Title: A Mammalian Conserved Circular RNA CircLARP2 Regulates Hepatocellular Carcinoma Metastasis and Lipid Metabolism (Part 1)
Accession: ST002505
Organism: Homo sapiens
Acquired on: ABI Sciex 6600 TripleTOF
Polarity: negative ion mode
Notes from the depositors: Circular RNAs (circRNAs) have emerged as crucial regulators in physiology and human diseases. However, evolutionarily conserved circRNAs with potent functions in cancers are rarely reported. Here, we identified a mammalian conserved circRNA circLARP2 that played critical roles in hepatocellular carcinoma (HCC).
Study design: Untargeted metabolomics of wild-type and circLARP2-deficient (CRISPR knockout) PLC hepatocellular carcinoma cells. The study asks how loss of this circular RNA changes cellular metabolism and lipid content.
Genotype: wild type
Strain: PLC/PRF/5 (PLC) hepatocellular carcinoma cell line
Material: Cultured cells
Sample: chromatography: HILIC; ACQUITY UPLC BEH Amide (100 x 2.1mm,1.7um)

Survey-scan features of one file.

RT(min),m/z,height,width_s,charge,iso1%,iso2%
11.02,742.9081,1.1e6,9,-,-,-
11.02,1480.1383,5.3e5,5,-,-,-
11.02,1476.0014,3.5e5,4,2,154,-
11.02,231.9320,3.4e5,22,-,-,-
11.02,781.5614,3.0e5,13,-,-,-
11.02,1462.9989,2.9e5,6,-,-,-
11.04,367.3594,4.9e5,6,-,-,-
11.04,732.5597,2.4e5,5,-,-,-
11.05,1506.1555,1.0e6,7,1,110,-
11.05,1555.1378,4.0e5,6,-,-,-
11.07,880.6091,1.3e6,6,1,46,-
11.07,873.6740,1.0e6,7,1,51,-
11.07,796.5886,8.0e5,8,1,58,-
11.07,1517.1401,7.1e5,17,-,-,-
11.07,826.6011,6.8e5,12,1,53,-
11.07,1537.1592,5.4e5,5,-,-,-
11.07,1626.9530,4.6e5,9,1,110,56
11.07,842.6211,4.0e5,7,-,-,-
11.09,1253.7607,1.0e6,8,1,58,34
11.09,1512.1401,7.8e5,5,1,60,-
11.09,788.1888,7.2e5,6,-,-,-
11.09,1600.1878,4.9e5,6,-,-,-
11.09,1602.1932,4.2e5,6,-,-,-
11.09,918.5418,2.8e5,4,-,-,-
11.09,217.8062,2.6e5,16,-,-,-
11.10,1558.1835,1.2e6,8,1,96,-
11.10,1582.1854,4.4e5,6,1,129,-
11.11,538.5225,1.2e6,7,1,39,-
11.11,704.5267,8.8e5,9,-,-,-
11.11,886.5826,5.3e5,9,1,66,-
11.11,1379.8461,4.1e5,8,1,89,-
11.11,779.5800,3.8e5,10,-,-,-
11.11,1610.2116,2.9e5,7,-,-,-
11.11,1612.2139,2.8e5,7,-,-,-
11.11,1626.2043,1.7e5,7,-,-,-
11.13,1508.1673,1.3e6,8,1,81,-
11.13,1588.1960,9.7e5,6,1,98,81
11.13,884.6347,4.0e5,10,-,-,-
11.13,1314.0751,3.4e5,4,-,-,-
11.13,847.6592,2.3e5,9,-,-,-
11.13,596.5290,2.0e5,6,-,-,-
11.15,903.6014,1.3e6,7,1,47,-
11.15,1548.1484,1.1e6,6,1,90,-
11.15,892.6466,1.0e6,9,1,51,-
11.15,1538.1800,8.0e5,4,-,-,-
11.15,1463.1306,6.1e5,8,1,46,-
11.15,1592.1990,5.4e5,6,1,66,-
11.15,1574.1690,5.1e5,9,1,116,93
11.15,882.5862,4.5e5,8,1,39,-
11.15,1614.2097,3.1e5,8,1,79,-
11.15,552.5024,2.8e5,7,-,-,-
11.15,904.5066,2.8e5,7,-,-,-
11.15,912.5989,2.8e5,16,-,-,-
11.15,1227.7454,2.7e5,5,1,77,-
11.15,1578.1813,2.3e5,12,-,-,-
11.15,876.6140,2.2e5,5,-,-,-
11.15,464.3170,2.2e5,8,-,-,-
11.15,217.8099,2.1e5,8,-,-,-
11.16,1494.1334,1.2e6,8,1,84,63
11.16,1544.1496,1.0e6,6,1,100,48
11.16,1565.1989,9.7e5,10,1,78,31
11.16,1550.0901,8.1e5,4,1,116,74
11.16,833.5740,2.7e5,6,-,-,-
11.16,1603.2013,2.0e5,15,-,-,-
11.18,841.6514,1.1e6,8,1,51,23
11.18,774.1527,4.5e5,8,-,-,-
11.18,1484.1643,3.0e5,7,1,113,-
11.18,1525.1545,2.8e5,7,-,-,-
11.18,774.9231,2.5e5,6,-,-,-
11.19,1591.2140,6.5e5,11,1,50,-
11.21,1560.2002,1.2e6,11,1,105,-
11.23,1470.1331,9.9e5,7,1,88,-
11.23,1191.7817,2.4e5,5,-,-,-
11.23,1628.2130,1.9e5,11,-,-,-
11.24,1489.1461,9.2e5,14,-,-,-
11.24,791.0321,5.0e5,5,-,-,-
11.24,1476.1419,2.7e5,8,1,105,-
11.26,1050.6803,1.3e6,7,1,61,22
11.26,790.1927,9.1e5,13,1,49,-
11.26,1604.1893,5.6e5,9,1,99,77
11.26,790.9859,4.8e5,11,1,48,-
11.26,1576.1925,2.2e5,10,1,115,-
11.27,1497.1492,5.7e5,14,1,55,-
11.27,915.6004,4.9e5,7,1,58,-
11.27,920.5578,4.7e5,11,1,53,-
11.29,828.6174,4.7e5,16,1,69,-
11.29,874.5645,1.8e5,9,-,-,-
11.31,1523.1643,9.9e5,14,1,58,25
11.31,1024.6652,5.0e5,7,1,57,-
11.31,550.5233,3.4e5,6,-,-,-
11.31,1104.7433,3.1e5,6,1,63,-
11.31,1552.1859,2.3e5,9,-,-,-
11.31,749.5337,1.6e5,9,-,-,-
11.32,1548.1802,5.4e5,6,1,91,72
11.32,1586.2160,5.0e5,6,1,84,107
11.32,781.5981,2.1e5,4,-,-,-
11.32,929.6177,1.8e5,7,-,-,-
11.32,829.5818,1.7e5,12,-,-,-
11.32,1171.7864,1.4e5,6,-,-,-
11.34,716.5630,4.9e5,8,1,48,-
11.34,844.5519,4.4e5,7,1,47,-
11.34,578.5178,2.7e5,4,-,-,-
11.34,926.5767,2.4e5,11,-,-,-
11.34,1078.7289,2.3e5,5,-,-,-
11.34,1630.1998,2.2e5,16,1,126,-
11.34,946.5766,2.0e5,5,-,-,-
11.34,908.5998,1.9e5,7,-,-,-
11.34,249.9785,1.5e5,13,-,-,-
11.34,883.5894,1.4e5,8,-,-,-
11.36,584.5281,1.3e6,7,1,39,-
11.36,1124.7362,1.3e6,6,1,62,30
11.36,884.6006,1.2e6,7,1,60,-
11.36,704.5267,6.5e5,7,1,48,-
11.36,959.5304,5.6e5,9,2,97,-
11.36,876.6175,3.5e5,6,1,75,-
11.36,1515.1607,3.3e5,11,1,56,-
11.36,870.5714,2.6e5,4,-,-,-
11.36,1612.2291,2.5e5,8,1,108,-
11.36,893.6504,2.2e5,8,-,-,-
11.36,1539.1642,2.2e5,4,1,150,84
11.36,854.6331,1.8e5,8,-,-,-
11.36,855.6641,1.2e5,8,-,-,-
11.36,952.5869,1.1e5,5,-,-,-
11.37,1466.9140,8.0e5,7,1,78,27
11.37,762.5450,7.0e5,6,1,45,-
11.37,828.5768,3.9e5,14,-,-,-
11.37,538.5226,3.6e5,6,-,-,-
11.37,1218.7973,2.0e5,7,-,-,-
11.37,747.5194,1.1e5,6,-,-,-
11.39,891.5993,7.4e5,8,1,61,-
11.39,860.5457,4.3e5,6,1,48,-
11.39,1420.1172,2.9e5,7,1,111,51
11.39,872.5680,1.5e5,6,-,-,-
11.39,810.6065,1.2e5,4,-,-,-
11.40,1446.1332,1.3e6,10,1,88,47
11.40,1472.1495,8.6e5,12,1,73,47
11.40,932.6424,7.6e5,7,1,55,-
11.40,742.5049,7.0e5,4,1,37,-
11.40,826.6008,5.4e5,9,1,57,-
11.40,231.9321,3.7e5,18,-,-,-
11.40,891.6822,2.6e5,6,-,-,-
11.40,820.5969,1.7e5,5,-,-,-
11.42,883.6306,8.8e5,9,-,-,-
11.42,906.6276,7.1e5,8,1,56,-
11.42,1376.0535,6.2e5,7,1,90,37
11.42,836.5458,5.5e5,7,1,53,-
11.42,1440.8997,3.7e5,6,1,83,-
11.42,1494.0961,3.5e5,5,1,93,-
11.42,836.5061,3.1e5,11,1,51,-
11.42,1444.0871,2.9e5,8,1,118,-
11.44,1130.7641,3.3e5,8,1,63,-
11.44,1263.8369,2.5e5,4,1,50,-
11.44,924.5980,1.9e5,4,-,-,-
11.45,1470.0963,8.5e5,9,1,95,-
11.45,801.5763,6.0e5,10,-,-,-
11.45,798.5311,5.4e5,9,1,52,-
11.45,1512.1422,3.9e5,8,1,92,-
11.47,830.4915,8.9e5,12,1,53,-
11.47,1424.0519,8.5e5,8,1,87,45
11.47,622.5443,1.8e5,6,-,-,-
11.49,700.1727,9.4e5,6,1,41,-
11.49,890.6345,7.2e5,7,1,48,-
11.49,934.6585,4.5e5,16,-,-,-
11.49,880.5074,3.1e5,7,-,-,-
11.49,797.5926,2.2e5,7,-,-,-
11.49,1520.1138,2.2e5,10,1,104,-
11.49,418.2740,2.0e5,8,-,-,-
11.49,1499.1630,2.0e5,9,-,-,-
11.49,233.1550,1.4e5,19,-,-,-
11.50,281.2495,8.5e5,10,1,22,-
11.50,1458.0991,8.3e5,7,1,93,72
11.50,750.9262,3.6e5,7,-,-,-
11.50,436.2849,2.9e5,9,-,-,-
11.50,814.5141,2.5e5,8,-,-,-
11.50,719.5821,2.4e5,12,-,-,-
11.50,217.8019,2.0e5,12,-,-,-
11.50,844.6504,1.9e5,7,-,-,-
11.50,744.5909,1.7e5,6,-,-,-
11.52,789.5569,6.3e5,7,-,-,-
11.52,1478.9172,4.2e5,7,1,72,-
11.52,1529.1220,3.5e5,6,-,-,-
11.52,1367.8463,3.3e5,8,1,118,-
11.52,1508.1165,2.9e5,6,-,-,-
11.52,1474.0634,2.7e5,7,1,144,-
11.52,880.6485,2.0e5,13,-,-,-
11.52,726.2047,1.7e5,6,-,-,-
11.53,1502.1007,4.2e5,7,1,146,-
11.53,878.6322,3.8e5,14,1,69,-
11.53,935.6608,2.7e5,12,-,-,-
11.53,824.5454,1.8e5,11,-,-,-
11.55,864.6155,9.7e5,8,1,71,-
11.55,844.5505,4.5e5,7,1,53,-
11.55,677.5338,4.5e5,8,1,36,-
11.55,718.5793,4.4e5,8,-,-,-
11.55,1450.0670,3.8e5,8,1,87,-
11.55,1500.0793,2.4e5,6,-,-,-
11.55,727.1898,2.0e5,4,-,-,-
11.57,1462.1246,5.8e5,7,1,97,36
11.57,1538.1570,5.0e5,9,1,90,-
11.57,1530.1241,2.3e5,9,-,-,-
11.57,236.1060,1.9e5,11,-,-,-
11.57,896.6418,1.5e5,4,-,-,-
11.57,717.5653,1.4e5,6,-,-,-
11.58,856.5055,3.4e5,8,1,53,-
11.58,705.5564,2.1e5,11,-,-,-
11.60,897.6375,6.1e5,7,-,-,-
11.60,942.6915,5.8e5,6,1,67,-
11.60,1564.1726,4.4e5,10,1,88,-
11.60,874.5827,4.3e5,5,-,-,-
11.60,1511.1924,3.9e5,4,-,-,-
11.60,1485.1782,3.6e5,6,1,114,66
11.60,1460.1500,2.4e5,4,-,-,-
11.60,1557.1436,1.5e5,5,-,-,-
11.62,916.6763,5.9e5,7,1,42,-
11.62,923.6343,3.0e5,4,1,51,-
11.62,1578.2044,2.4e5,10,-,-,-
11.63,704.5494,9.1e5,17,-,-,-
11.63,1594.2101,6.8e5,8,1,66,35
11.63,1605.2199,2.0e5,12,-,-,-
11.65,1617.2568,1.0e6,8,1,94,40
11.65,822.5848,6.6e5,16,-,-,-
11.65,742.5795,4.9e5,10,1,43,-
11.65,1582.1497,1.7e5,4,-,-,-
11.65,1544.1762,1.6e5,5,-,-,-
11.67,1591.2332,9.7e5,8,1,98,65
11.67,1249.8213,6.4e5,7,-,-,-
11.67,902.6038,6.3e5,14,-,-,-
11.67,834.0554,5.5e5,8,1,33,-
11.67,1590.2044,5.0e5,9,-,-,-
11.67,773.5343,2.5e5,5,-,-,-
11.67,946.5890,1.9e5,12,-,-,-
11.67,1630.2304,1.6e5,6,-,-,-
11.67,746.5161,1.3e5,10,-,-,-
11.68,962.5715,5.8e5,14,1,53,-
11.68,1672.2548,4.7e5,11,1,105,-
11.68,1399.1024,3.4e5,7,-,-,-
11.68,893.6479,2.3e5,4,-,-,-
11.68,712.5296,2.2e5,11,-,-,-
11.68,1604.2203,2.0e5,13,-,-,-
11.68,861.6745,1.6e5,13,-,-,-
11.70,1540.1712,4.3e5,13,1,125,67
11.70,1714.2270,4.2e5,8,1,68,-
11.70,859.0931,2.5e5,9,-,-,-
11.70,848.5949,2.3e5,12,-,-,-
11.70,852.6148,2.3e5,12,-,-,-
11.71,1688.2095,5.5e5,10,1,93,-
11.71,217.7993,2.2e5,11,-,-,-
11.71,960.6772,2.0e5,13,-,-,-
11.71,727.5883,1.8e5,8,-,-,-
11.71,208.2796,1.0e5,7,-,-,-
11.73,968.7050,5.3e5,9,1,61,-
11.73,1669.2869,4.5e5,6,1,126,56
11.75,688.5309,1.3e6,11,1,50,-
11.75,844.5935,7.2e5,12,1,53,23
11.75,882.6249,5.9e5,11,1,72,-
11.75,849.6014,3.5e5,16,-,-,-
11.75,823.5848,3.2e5,16,1,81,-
11.75,1205.7927,2.7e5,7,-,-,-
11.75,1567.2018,2.6e5,11,-,-,-
11.75,718.5782,2.4e5,8,-,-,-
11.75,1512.1932,2.1e5,8,-,-,-
11.75,598.5442,2.0e5,6,-,-,-
11.76,568.5329,8.2e5,7,1,48,-
11.76,1582.1829,4.0e5,8,1,103,85
11.76,862.5612,1.7e5,7,-,-,-
11.76,916.5762,1.5e5,8,-,-,-
11.78,1556.1687,8.6e5,6,1,90,65
11.78,867.6353,6.9e5,19,-,-,-
11.78,989.7036,4.2e5,7,1,46,-
11.78,1579.2171,3.5e5,11,1,99,61
11.78,1666.3253,2.3e5,4,1,85,-
11.78,1030.5565,1.1e5,10,-,-,-
11.80,942.6919,2.7e5,9,1,64,-
11.80,1712.2623,2.3e5,5,-,-,-
11.80,1553.1991,2.3e5,7,1,98,62
11.80,1625.1556,1.9e5,4,-,-,-
11.81,923.6516,1.2e6,14,1,52,-
11.81,968.5875,3.5e5,14,-,-,-
11.81,898.5161,2.1e5,4,-,-,-
11.81,1502.1567,2.0e5,8,1,96,65
11.81,868.6085,1.9e5,14,1,50,-
11.81,1038.6816,1.8e5,6,1,72,-
11.81,782.6106,1.7e5,10,-,-,-
11.83,897.6366,8.3e5,8,1,49,21
11.83,789.5899,2.6e5,14,-,-,-
11.83,934.6602,2.5e5,12,-,-,-
11.83,904.5333,1.6e5,6,-,-,-
11.83,1528.1697,1.5e5,9,1,109,-
11.83,875.6172,1.1e5,8,-,-,-
11.85,828.6187,9.4e5,21,-,-,-
11.85,790.5767,9.0e5,6,1,61,26
11.85,1118.7607,3.9e5,7,1,83,35
11.85,1232.7533,2.6e5,6,1,75,-
11.85,694.6014,2.3e5,8,-,-,-
11.85,988.5828,1.9e5,18,-,-,-
11.85,864.5746,1.2e5,9,-,-,-
11.85,722.5152,1.2e5,13,-,-,-
11.85,1608.1986,1.2e5,6,1,63,-
11.85,844.5059,9.9e4,7,-,-,-
11.87,782.5345,6.7e5,13,1,45,-
11.87,744.5943,5.1e5,8,1,54,-
11.87,870.5666,3.6e5,6,1,54,-
11.87,872.6056,3.1e5,8,1,69,-
11.87,888.5769,2.1e5,5,1,64,-
11.87,850.5227,1.5e5,9,-,-,-
11.87,1265.7839,1.0e5,5,-,-,-
11.88,1196.7942,1.1e6,7,1,63,29
11.88,818.5902,3.0e5,6,-,-,-
11.88,795.5386,2.6e5,10,-,-,-
11.88,1150.7892,1.7e5,7,-,-,-
11.88,991.6399,1.4e5,9,-,-,-
11.88,910.6191,1.1e5,4,-,-,-
11.90,788.5857,4.8e5,16,-,-,-
11.90,916.6487,2.9e5,8,1,41,-
11.90,854.6328,2.8e5,10,-,-,-
11.90,824.5450,2.6e5,6,1,61,-
11.90,880.6477,2.1e5,9,-,-,-
11.90,994.6026,2.0e5,9,1,84,-
11.90,594.5483,1.9e5,7,1,48,-
11.90,724.5259,1.8e5,7,1,73,-
11.90,746.5176,1.6e5,9,-,-,-
11.90,649.5548,1.5e5,6,-,-,-
11.90,668.5864,1.4e5,5,-,-,-
11.90,763.5713,1.3e5,11,-,-,-
11.90,760.5886,1.3e5,9,1,62,-
11.90,862.5238,1.2e5,5,-,-,-
11.90,610.8244,9.9e4,5,-,-,-
11.92,678.5316,6.4e5,6,1,48,-
11.92,844.5501,5.8e5,7,1,57,-
11.92,654.5716,4.2e5,5,1,31,-
11.92,1138.7519,3.9e5,7,1,62,41
11.92,242.9441,2.4e5,11,-,-,-
11.92,958.6196,2.3e5,6,-,-,-
11.92,249.9787,1.7e5,58,-,-,-
11.92,709.4619,1.6e5,5,-,-,-
11.92,1264.7794,1.4e5,4,-,-,-
11.92,872.5666,1.3e5,9,-,-,-
11.92,1342.1079,1.2e5,4,1,96,-
11.92,1498.9140,1.2e5,5,-,-,-
11.92,1280.0932,1.1e5,4,1,83,-
11.92,248.9614,1.0e5,6,-,-,-
11.92,610.2749,9.9e4,4,-,-,-
11.93,868.6493,8.5e5,11,-,-,-
11.93,627.5347,7.6e5,7,1,37,-
11.93,786.5317,4.4e5,7,1,46,-
11.93,952.6304,3.8e5,8,1,58,-
11.93,1170.7794,2.3e5,6,-,-,-
11.93,912.5397,1.1e5,5,-,-,-
11.93,870.6580,1.0e5,6,-,-,-
11.95,824.6193,3.4e5,8,1,44,-
11.95,820.5496,3.0e5,8,1,58,-
11.95,948.5222,1.6e5,4,-,-,-
11.95,1540.1651,1.4e5,11,-,-,-
11.95,1591.1933,1.2e5,10,-,-,-
11.95,692.4525,1.1e5,5,-,-,-
11.95,325.1858,9.7e4,10,-,-,-
11.96,880.5342,8.1e5,13,1,52,-
11.96,1310.1032,5.8e5,5,1,72,37
11.96,1532.1706,3.8e5,8,1,108,45
11.96,1558.1873,3.6e5,11,1,110,50
11.96,942.5023,2.9e5,8,1,57,-
11.96,1135.7245,2.4e5,15,1,58,-
11.96,1522.1252,2.2e5,6,1,80,80
11.96,990.7110,1.7e5,5,-,-,-
11.96,802.5182,1.7e5,6,-,-,-
11.96,1464.1113,1.5e5,6,1,101,-
11.96,1472.1123,1.5e5,7,-,-,-
11.96,767.6100,1.4e5,4,-,-,-
11.98,838.5620,8.5e5,22,1,53,15
11.98,1584.1992,2.5e5,6,1,91,-
11.98,900.5353,1.3e5,5,-,-,-
12.00,1492.9324,9.5e5,8,1,89,47
12.00,1498.1276,4.7e5,9,1,90,-
12.00,828.5198,3.5e5,11,1,62,-
12.00,780.6407,3.5e5,8,1,52,-
12.00,1538.1214,2.3e5,9,-,-,-
12.00,858.5429,2.2e5,9,1,67,-
12.00,1530.1964,1.4e5,6,-,-,-
12.00,1581.0924,1.2e5,4,-,-,-
12.02,874.5155,1.2e6,10,1,55,15
12.02,1512.1041,1.2e6,9,1,99,56
12.02,744.1757,1.1e6,7,1,44,-
12.02,744.9198,9.5e5,8,1,47,-
12.02,281.2495,5.4e5,9,1,21,-
12.02,717.5613,3.5e5,20,-,-,-
12.02,1555.2215,3.3e5,10,1,80,63
12.02,283.2649,2.2e5,9,-,-,-
12.02,881.6825,2.0e5,15,-,-,-
12.02,1504.1483,2.0e5,7,-,-,-
12.02,1574.0722,1.7e5,8,1,119,-
12.02,807.5509,1.2e5,9,-,-,-
12.03,830.6347,9.8e5,8,-,-,-
12.03,1526.2072,4.4e5,6,1,90,-
12.03,1566.1546,2.2e5,6,-,-,-
12.03,813.5917,1.7e5,10,-,-,-
12.03,480.3117,1.3e5,8,-,-,-
12.05,1460.1108,9.0e5,7,1,96,60
12.05,754.6234,4.9e5,7,1,43,-
12.05,1482.9131,3.9e5,6,1,97,-
12.05,1486.1268,2.8e5,9,1,78,-
